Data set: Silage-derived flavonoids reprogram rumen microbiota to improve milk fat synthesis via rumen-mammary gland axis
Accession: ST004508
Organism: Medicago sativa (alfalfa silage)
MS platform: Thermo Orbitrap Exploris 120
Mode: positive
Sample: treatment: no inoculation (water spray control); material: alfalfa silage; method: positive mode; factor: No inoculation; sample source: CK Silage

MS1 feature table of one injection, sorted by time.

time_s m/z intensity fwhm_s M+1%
141 147.0651 2.2e6 5 -
141 261.0057 1.4e6 6 -
141 347.0424 1.3e6 5 -
141 242.0110 4.6e6 6 -
141 243.1702 3.3e6 5 14
141 249.0549 1.4e6 6 -
141 113.5228 1.3e6 6 -
141 226.0386 1.2e6 6 -
142 408.1801 4.9e6 7 16
142 122.5281 1.7e6 6 -
142 415.1478 7.3e6 5 21
142 134.0361 1.7e6 6 -
142 210.1124 1.4e6 7 -
143 409.1609 5.9e6 5 20
143 431.1428 4.5e6 5 22
143 320.1241 2.5e6 6 -
143 261.1232 2.0e6 6 18
143 431.1220 1.6e6 4 23
143 427.1715 1.6e6 9 -
144 293.1529 7.3e6 6 19
144 197.1283 6.3e6 5 10
144 121.0647 3.8e6 12 9
144 245.1859 8.2e6 5 13
144 223.0964 6.8e6 4 14
144 463.1575 2.6e6 5 23
144 456.2132 1.4e6 5 26
144 240.1957 1.3e6 13 -
144 194.1901 4.9e6 8 14
144 376.1864 1.8e6 9 21
144 220.1191 1.3e6 10 -
145 395.1449 8.0e6 5 20
145 279.1702 6.6e6 5 17
145 353.1343 4.0e6 7 17
145 266.1242 1.9e6 12 -
145 276.1439 1.6e6 4 -
145 274.1186 1.4e6 7 -
145 234.0619 3.6e6 5 10
145 144.0806 3.2e6 6 -
146 697.2716 3.6e6 3 37
146 391.2440 1.6e6 5 21
146 300.0898 1.3e6 5 -
146 87.0915 1.3e6 4 -
146 222.1348 2.9e6 5 -
146 233.9847 1.7e6 6 -
146 137.0596 1.6e6 5 -
146 183.0775 1.4e6 3 -
147 288.0876 1.2e6 8 -
147 194.1174 2.6e6 4 -
147 307.0923 2.3e6 13 17
147 376.1981 3.9e6 7 17
147 409.1986 2.8e6 8 48
148 89.5065 3.4e6 79 -
148 317.1208 6.7e6 3 13
148 252.1453 3.8e6 4 -
148 213.0733 2.8e6 5 -
148 493.1554 2.2e6 3 23
148 245.1356 1.5e6 5 -
148 240.0842 1.3e6 18 -
148 267.1565 1.3e6 4 -
149 713.2666 2.6e6 4 34
149 312.1652 2.0e6 4 -
149 250.1433 1.5e6 4 -
149 177.1483 1.3e6 7 -
149 321.1443 8.5e6 7 17
149 141.1272 1.6e6 6 -
149 199.1302 1.6e6 6 -
149 333.0947 1.3e6 3 -
149 159.1377 1.2e6 6 -
149 251.1753 6.2e6 4 15
149 228.1594 1.6e6 4 -
149 349.9957 1.3e6 10 -
149 256.1002 1.3e6 4 -
150 277.0317 5.8e6 10 12
150 167.0700 4.5e6 4 -
150 329.1489 4.4e6 4 20
150 180.1017 3.9e6 4 -
150 339.0290 3.4e6 10 15
150 440.1339 2.2e6 6 -
150 330.2386 1.3e6 9 -
150 384.2130 1.8e6 13 -
150 391.1490 1.5e6 3 -
150 366.2023 1.4e6 5 -
151 373.1278 1.7e6 4 26
151 98.5118 1.3e6 40 -
151 587.1590 2.0e6 3 22
151 597.2558 1.4e6 4 31
151 336.1918 1.3e6 6 -
151 431.1310 1.2e6 4 -
151 170.0598 9.9e6 11 13
151 433.1340 5.5e6 3 20
151 565.1765 3.1e6 3 25
151 283.0683 2.4e6 8 17
151 503.2139 2.0e6 6 27
151 455.1161 2.0e6 4 -
151 346.1974 1.9e6 10 -
151 205.0907 1.6e6 3 -
151 425.2761 1.4e6 8 -
151 207.0286 1.4e6 4 -
152 324.1053 3.7e6 3 17
152 90.5067 2.0e6 71 -
152 145.0759 1.6e6 10 -
152 262.1652 1.5e6 7 -
152 302.1233 1.4e6 3 -
152 169.0758 1.4e6 17 -
152 99.5120 1.3e6 57 -
152 319.1502 1.7e6 14 -
153 273.1808 4.8e6 4 14
153 238.1072 1.3e6 4 -
153 627.2303 2.8e6 4 35
153 342.2386 2.8e6 11 19
153 298.0969 1.5e6 4 -
153 289.1116 1.4e6 4 26
154 86.0962 7.9e6 13 -
154 561.2521 5.9e6 4 25
154 556.2966 3.8e6 4 30
154 408.2253 1.2e6 4 -
154 306.1910 3.1e6 5 14
154 521.1866 3.1e6 3 24
154 543.1688 3.1e6 3 20
154 285.1210 2.0e6 3 -
154 405.1063 1.8e6 4 17
154 629.2830 1.3e6 2 50
154 349.1392 1.2e6 4 -
155 138.0549 4.3e6 4 -
155 215.1252 2.6e6 5 -
155 120.0810 1.7e6 3 -
155 256.1001 1.2e6 4 -
155 227.1034 1.4e6 2 -
155 265.1159 5.0e6 8 -
155 261.1232 2.7e6 9 -
155 334.1397 1.7e6 6 -
156 211.1303 8.4e6 3 10
156 153.1272 6.3e6 3 11
156 257.1859 4.5e6 3 16
156 267.1201 3.2e6 8 -
156 250.1297 4.1e6 3 12
156 311.1465 3.2e6 15 -
156 251.1139 2.0e6 3 -
156 193.0859 1.6e6 3 -
156 379.1977 1.6e6 4 -
156 416.2392 1.2e6 4 -
157 197.0807 4.3e6 3 11
157 302.2073 1.8e6 4 -
157 354.2386 1.5e6 4 -
157 351.1581 6.9e6 7 17
157 597.1815 2.5e6 4 29
157 175.1153 1.7e6 5 -
157 207.1015 1.2e6 5 -
157 128.1068 9.4e6 6 8
157 234.1347 1.7e6 5 -
157 236.1312 1.4e6 3 -
157 584.2722 1.4e6 3 34
157 171.1014 1.3e6 4 -
157 316.2227 1.2e6 4 -
158 179.0337 5.1e6 4 10
158 179.1063 2.0e6 4 -
158 225.1101 1.4e6 5 -
158 219.0990 1.4e6 3 -
158 305.0631 1.2e6 11 -
158 320.1606 1.4e6 4 -
159 204.1228 9.0e6 7 8
159 232.1905 6.5e6 4 12
159 227.0913 4.7e6 3 12
159 158.1173 1.7e6 10 -
159 226.1048 6.6e6 7 11
159 407.1811 3.0e6 3 -
159 429.1631 2.9e6 3 24
159 244.0966 1.6e6 4 -
159 392.2295 1.3e6 5 -
159 223.1327 1.3e6 5 -
159 351.0685 5.2e6 5 19
159 408.1802 2.3e6 5 -
159 359.2288 1.7e6 5 -
159 305.2221 1.6e6 11 -
159 332.2180 1.4e6 4 -
159 332.1126 1.4e6 5 -
159 262.1280 1.4e6 8 -
160 697.2717 9.1e6 6 37
160 214.0861 4.2e6 3 13
160 399.1279 2.7e6 3 -
160 346.2348 2.1e6 5 -
160 311.0761 2.0e6 4 -
160 229.0970 1.4e6 4 -
160 304.1289 1.2e6 3 -
160 255.1224 7.3e6 3 13
160 237.1119 5.8e6 3 12
160 163.0751 2.7e6 3 -
160 332.2064 2.0e6 3 -
160 801.3961 3.7e6 4 46
160 401.2009 3.2e6 4 57
160 239.1276 2.5e6 5 -
160 293.0783 2.2e6 3 -
160 308.2218 1.4e6 4 -
160 289.0817 1.3e6 5 -
160 521.2600 1.2e6 4 -
161 559.2152 5.5e6 3 33
161 227.1640 5.1e6 14 -
161 280.1066 4.9e6 3 28
161 186.1123 3.7e6 17 -
161 285.1602 3.0e6 4 -
161 389.2168 2.2e6 3 -
161 439.2916 1.7e6 6 24
161 271.0710 1.4e6 5 -
161 341.1958 1.4e6 3 -
161 393.1532 1.3e6 5 -
161 287.1599 1.3e6 5 -
161 173.1322 1.2e6 7 -
161 261.1441 1.5e6 4 -
161 193.1221 1.4e6 7 -
162 336.1916 1.7e6 3 -
162 585.2884 9.6e6 3 28
162 547.3324 6.1e6 3 27
162 283.1264 1.7e6 5 -
162 670.3284 1.6e6 3 -
162 251.1253 1.5e6 3 -
162 375.1281 1.4e6 5 -
162 279.1201 9.0e6 3 14
162 290.0423 4.9e6 7 12
162 257.1380 4.1e6 3 15
162 330.1731 2.8e6 3 18
162 234.0759 2.0e6 9 -
162 259.1514 1.7e6 6 -
162 289.1181 1.7e6 5 -
162 166.0334 1.6e6 12 -
162 347.0323 1.2e6 8 -
163 252.1453 4.4e6 5 -
163 341.1381 2.8e6 4 23
163 344.2542 2.5e6 5 -
163 269.0581 1.5e6 5 -
163 207.1377 6.1e6 3 16
163 85.0758 3.9e6 4 -
163 505.1799 2.6e6 5 26
163 425.1571 2.3e6 3 22
163 510.1790 2.2e6 4 27
163 524.1387 1.7e6 4 -
163 317.2068 1.5e6 3 -
163 491.2023 1.3e6 3 -
163 387.2009 1.2e6 3 -
164 613.3407 9.7e6 3 29
164 237.1344 7.2e6 3 9
164 156.1017 6.0e6 5 10
164 591.3589 3.1e6 3 26
164 212.0681 2.4e6 5 -
164 282.1560 1.7e6 3 -
164 216.1016 1.5e6 4 -
164 233.1283 1.3e6 4 -
164 296.1830 1.3e6 2 -
164 192.1017 1.2e6 3 -
164 629.3146 5.6e6 3 30
164 313.1621 2.3e6 11 -
164 459.2056 2.2e6 3 56
164 285.1231 2.2e6 3 -
164 327.0638 1.3e6 8 -
164 616.2234 1.3e6 3 -
164 485.2108 4.9e6 5 21
164 325.1391 2.3e6 3 -
164 336.1552 2.1e6 3 24
164 345.1443 1.7e6 5 -
164 271.1173 1.5e6 3 -
165 270.0736 6.6e6 7 11
165 291.0838 3.9e6 5 -
165 293.0994 3.8e6 3 -
165 444.1775 2.7e6 4 20
165 415.2341 1.6e6 3 -
165 360.1551 1.4e6 5 -
165 374.2287 1.2e6 6 -
165 652.4117 6.4e6 3 33
165 657.3670 4.2e6 3 30
165 561.1943 2.8e6 3 31
165 673.3409 2.4e6 3 32
165 318.1953 2.1e6 3 37
165 447.1625 1.4e6 3 -
165 300.1803 1.4e6 4 -
165 401.1593 2.6e6 3 28
165 305.1358 2.4e6 3 -
165 241.1432 1.6e6 5 -
165 556.2391 1.4e6 3 -
165 299.1002 1.3e6 5 -
165 337.7003 1.3e6 2 -
165 329.1867 1.2e6 2 -
166 277.1181 6.4e6 4 15
166 480.1688 5.2e6 5 27
166 409.1611 1.4e6 12 -
166 498.2707 3.8e6 4 28
166 241.0682 1.6e6 4 -
166 553.1888 1.5e6 4 -
166 334.1871 1.4e6 6 -
167 265.1419 9.8e6 4 14
167 123.5253 4.0e6 5 -
167 303.1338 3.5e6 3 17
167 186.0435 3.3e6 4 21
167 696.4379 2.8e6 3 37
167 192.9945 2.6e6 5 -
167 494.1487 2.2e6 4 29
167 340.2091 2.1e6 3 30
167 701.3932 1.9e6 3 31
167 132.5306 1.5e6 5 -
167 348.7224 1.3e6 3 39
167 313.1540 8.1e6 4 16
167 262.0160 3.4e6 5 18
167 371.0801 1.9e6 3 -
167 195.1016 1.7e6 4 -
167 340.1874 1.6e6 4 -
167 248.1643 1.4e6 3 -
168 263.0889 8.1e6 4 12
168 307.1152 7.1e6 3 14
168 285.1329 3.1e6 3 -
168 241.1060 2.1e6 5 -
168 246.0436 2.1e6 5 -
168 463.1235 2.1e6 3 -
168 271.1519 2.0e6 4 -
168 703.2587 1.5e6 3 30
168 144.0386 1.2e6 6 -
168 301.0705 1.2e6 3 -
168 681.2771 9.0e6 3 38
168 314.1961 5.2e6 3 17
168 266.1610 4.4e6 3 -
168 191.1065 2.9e6 5 -
168 403.1361 2.5e6 3 23
168 184.0966 2.1e6 4 -
168 362.1629 2.0e6 5 -
168 540.1895 1.7e6 4 -
168 187.1327 1.7e6 4 -
168 740.4642 1.4e6 3 34
168 362.2216 1.3e6 3 -
168 295.1435 1.3e6 8 -
168 253.1069 6.9e6 3 14
168 308.1526 6.9e6 3 15
168 275.0890 3.3e6 3 -
168 179.0701 2.9e6 4 -
168 587.1377 1.6e6 3 33
168 663.1900 1.5e6 8 36
168 169.1221 1.5e6 4 -
168 581.1506 1.3e6 3 -
169 395.0950 4.3e6 4 17
169 238.1072 3.4e6 5 15
169 260.0892 1.9e6 4 -
169 237.1096 1.6e6 4 -
169 658.2343 1.3e6 7 41
169 318.1811 6.0e6 3 19
169 376.1982 4.3e6 5 18
169 267.1566 4.2e6 3 12
169 275.1026 2.2e6 5 18
169 250.1297 1.9e6 4 -
169 332.2219 1.5e6 7 -
169 358.2702 1.5e6 7 -
169 302.1962 1.4e6 4 -
169 120.0806 1.7e6 6 -
169 352.1652 1.3e6 4 39
169 454.1860 1.2e6 4 -
169 261.0369 1.2e6 6 -
169 501.1731 1.2e6 2 -
170 208.0967 9.6e6 4 13
170 230.0786 5.9e6 4 11
170 257.0995 4.5e6 3 12
170 230.1021 2.1e6 5 -
170 436.2116 2.0e6 4 19
170 194.0810 1.8e6 3 -
170 335.1603 1.5e6 4 26
170 242.1750 3.8e6 3 13
170 287.1468 1.8e6 4 -
170 183.0650 1.6e6 3 -
170 338.1631 1.5e6 4 -
170 510.1789 1.5e6 5 30
170 361.1395 1.2e6 4 -
171 239.0889 5.7e6 7 11
171 429.2353 1.5e6 3 -
171 307.1287 7.8e6 4 16
171 793.2549 1.7e6 3 41
171 621.2156 1.5e6 3 33
171 162.5649 1.3e6 4 -
171 185.1171 1.2e6 5 -
171 225.1096 8.9e6 3 13
171 292.1906 7.6e6 5 17
171 158.1173 7.5e6 5 8
171 409.1833 5.6e6 3 22
171 332.1525 5.4e6 4 14
171 404.2281 5.1e6 3 20
171 248.0918 4.0e6 5 16
171 304.0580 3.4e6 4 -
171 242.0788 3.0e6 5 -
171 454.1498 2.9e6 3 26
171 425.1569 1.9e6 3 -
171 279.1436 1.8e6 3 -
171 389.1209 1.7e6 3 -
171 167.1066 1.6e6 4 -
171 261.1331 1.4e6 3 -
171 202.0862 1.4e6 5 -
171 487.2149 1.4e6 6 -
171 299.0688 1.3e6 5 -
171 303.0422 1.2e6 3 -
172 227.0913 6.9e6 3 13
172 211.1326 5.5e6 4 15
172 249.0732 5.2e6 3 12
172 109.1010 4.3e6 3 -
172 321.0943 3.2e6 3 13
172 251.1253 2.4e6 4 -
172 225.0756 2.3e6 3 -
172 199.0963 2.2e6 5 -
172 275.1388 1.7e6 3 -
